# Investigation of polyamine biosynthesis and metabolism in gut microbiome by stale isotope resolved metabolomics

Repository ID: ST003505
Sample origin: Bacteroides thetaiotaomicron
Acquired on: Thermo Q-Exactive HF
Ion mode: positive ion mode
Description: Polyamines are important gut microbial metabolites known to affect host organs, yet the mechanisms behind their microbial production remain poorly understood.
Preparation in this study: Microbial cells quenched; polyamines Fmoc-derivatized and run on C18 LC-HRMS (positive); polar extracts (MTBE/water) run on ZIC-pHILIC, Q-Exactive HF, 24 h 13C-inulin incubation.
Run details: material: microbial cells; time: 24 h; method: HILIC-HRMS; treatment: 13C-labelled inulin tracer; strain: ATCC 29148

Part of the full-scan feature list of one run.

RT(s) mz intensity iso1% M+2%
953 60.045 2.6e5 - -
953 147.630 2.9e5 - -
954 147.123 4.3e5 - -
954 147.010 4.0e5 - -
954 359.204 3.4e5 - -
954 129.102 1.4e6 - -
954 85.078 2.9e5 - -
955 117.102 1.3e6 - -
955 149.117 7.2e5 - -
956 173.128 4.1e5 - -
956 144.081 3.0e5 - -
956 147.107 1.6e6 - -
956 146.597 3.1e5 - -
956 147.235 2.7e5 - -
957 146.990 3.2e5 - -
957 148.119 4.2e5 - -
957 149.120 2.8e5 - -
957 304.872 2.5e5 - -
958 358.200 2.0e6 - -
958 293.218 3.3e6 13 -
958 148.110 1.4e6 - -
958 85.065 8.3e5 - -
958 132.113 3.3e5 - -
959 259.171 6.1e5 - -
959 160.060 3.0e5 - -
959 111.092 3.5e5 - -
960 169.095 1.6e6 - -
961 100.095 3.8e5 - -
961 103.131 3.3e5 - -
961 129.074 2.4e6 - -
961 59.061 2.2e6 - -
961 133.097 1.6e6 - -
961 144.065 4.3e5 - -
965 84.078 2.9e5 - -
965 59.061 3.1e6 - -
965 117.102 7.6e5 - -
965 125.071 4.2e5 - -
966 147.107 6.8e5 - -
967 255.097 2.1e6 13 -
967 304.176 1.5e6 - -
967 252.163 3.7e5 32 -
968 147.120 4.8e5 - -
969 123.055 4.0e5 8 -
969 144.081 2.9e5 - -
969 85.085 1.8e6 - -
970 133.097 1.8e6 - -
970 85.085 1.8e6 - -
970 104.071 1.2e6 - -
971 116.071 7.2e5 - -
971 99.092 2.2e6 - -
971 319.150 8.6e5 17 -
971 101.079 5.5e5 - -
972 112.087 9.8e5 - -
972 115.087 6.0e5 - -
972 229.142 3.7e5 - -
972 147.107 3.1e5 - -
972 147.214 3.0e5 - -
972 85.085 1.5e6 - -
973 95.061 8.6e5 - -
974 133.097 1.8e6 - -
974 104.071 1.3e6 - -
975 59.061 3.2e6 - -
975 85.085 1.1e6 - -
976 112.087 8.1e5 - -
976 114.092 6.3e5 - -
976 115.087 4.6e5 - -
977 59.061 3.0e6 3 -
977 85.085 8.7e5 - -
977 285.167 1.9e6 - -
977 99.092 1.4e6 - -
977 116.071 7.9e5 - -
978 59.061 3.0e6 3 -
978 101.079 5.2e5 - -
978 104.071 1.2e6 - -
978 112.087 8.4e5 - -
978 74.097 5.9e5 - -
979 303.214 5.3e5 - -
979 72.081 2.8e5 - -
981 133.097 1.9e6 - -
981 104.071 1.3e6 - -
981 114.092 6.5e5 - -
981 305.180 2.6e5 - -
982 95.061 1.2e6 - -
983 85.085 4.9e5 - -
984 102.092 1.8e6 - -
985 115.087 3.3e5 - -
986 59.061 3.1e6 - -
986 133.097 1.6e6 - -
986 101.079 4.8e5 - -
987 95.061 1.6e6 6 -
987 133.097 1.6e6 - -
987 102.092 1.5e6 - -
987 99.092 7.7e5 - -
987 130.097 5.2e5 - -
987 111.092 3.1e5 9 -
987 112.087 7.8e5 - -
988 74.097 6.0e5 - -
990 74.097 5.9e5 - -
990 112.087 7.5e5 - -
991 95.061 1.3e6 - -
991 259.159 4.4e5 - -
992 130.097 7.2e5 - -
992 99.092 5.2e5 - -
992 127.098 4.1e5 - -
993 59.061 3.0e6 - -
994 59.061 2.8e6 - -
995 102.092 9.3e5 - -
995 99.092 4.6e5 - -
996 95.061 1.1e6 - -
996 130.098 9.4e5 - -
996 127.098 5.2e5 8 -
996 130.159 5.0e5 - -
996 131.081 3.8e5 8 -
996 74.097 6.1e5 8 -
997 84.081 3.1e6 - -
997 74.097 5.7e5 - -
997 99.092 4.1e5 - -
998 115.087 2.7e5 - -
998 131.081 3.2e5 - -
998 99.092 3.6e5 - -
1000 130.097 8.9e5 - -
1000 102.092 6.7e5 - -
1000 112.087 5.9e5 - -
1001 95.061 6.8e5 - -
1002 59.061 3.2e6 - -
1002 133.097 1.1e6 - -
1002 101.079 4.7e5 - -
1002 59.061 2.8e6 - -
1003 130.098 8.5e5 - -
1003 112.087 5.6e5 - -
1003 99.092 3.2e5 - -
1003 116.071 6.3e5 - -
1004 133.097 1.2e6 - -
1004 116.071 6.4e5 - -
1004 294.167 4.4e5 - -
1005 133.097 1.1e6 - -
1005 89.079 3.1e5 - -
1006 130.086 6.4e5 - -
1006 102.092 4.9e5 - -
1006 111.092 2.6e5 - -
1006 59.061 2.9e6 - -
1006 133.097 1.1e6 - -
1007 84.081 2.1e6 - -
1007 116.071 6.2e5 - -
1007 114.092 6.1e5 - -
1007 74.097 6.0e5 - -
1007 59.061 3.0e6 - -
1007 130.159 4.8e5 - -
1008 147.587 6.8e5 - -
1008 130.098 6.4e5 - -
1009 101.080 4.0e5 - -
1010 59.061 2.9e6 - -
1010 74.097 5.4e5 - -
1011 116.071 6.0e5 - -
1012 84.081 1.8e6 - -
1012 104.071 1.6e6 - -
1012 74.097 5.9e5 - -
1012 59.061 3.0e6 - -
1013 59.061 2.5e6 - -
1013 130.098 4.7e5 - -
1014 128.071 1.2e6 - -
1014 133.097 1.2e6 - -
1014 101.079 4.5e5 - -
1015 130.086 4.5e5 - -
1015 59.061 2.9e6 - -
1016 130.086 4.8e5 - -
1016 112.087 3.9e5 - -
1017 59.061 2.8e6 - -
1017 74.097 5.9e5 - -
1017 130.159 4.7e5 - -
1018 130.097 3.7e5 - -
1018 101.080 4.3e5 - -
1019 116.071 5.7e5 - -
1019 128.071 1.2e6 - -
1019 133.097 1.1e6 - -
1019 112.087 4.2e5 - -
1019 59.061 3.4e6 - -
1019 130.159 4.8e5 - -
1019 131.082 3.6e5 10 -
1019 74.097 6.7e5 - -
1019 101.079 4.6e5 - -
1019 130.086 4.2e5 - -
1020 114.092 6.4e5 - -
1020 116.071 5.5e5 - -
1020 112.087 3.9e5 - -
1020 59.061 3.0e6 - -
1021 130.086 4.1e5 - -
1021 89.079 3.2e5 8 -
1022 116.071 5.2e5 - -
1022 189.134 6.1e5 10 -
1023 114.092 6.4e5 - -
1023 111.092 3.0e5 - -
1023 101.079 4.9e5 6 -
1024 59.061 3.1e6 - -
1024 133.097 9.6e5 - -
1024 214.125 4.9e5 - -
1024 74.097 6.2e5 - -
1025 116.071 4.9e5 - -
1026 104.071 1.5e6 - -
1027 84.081 1.1e6 - -
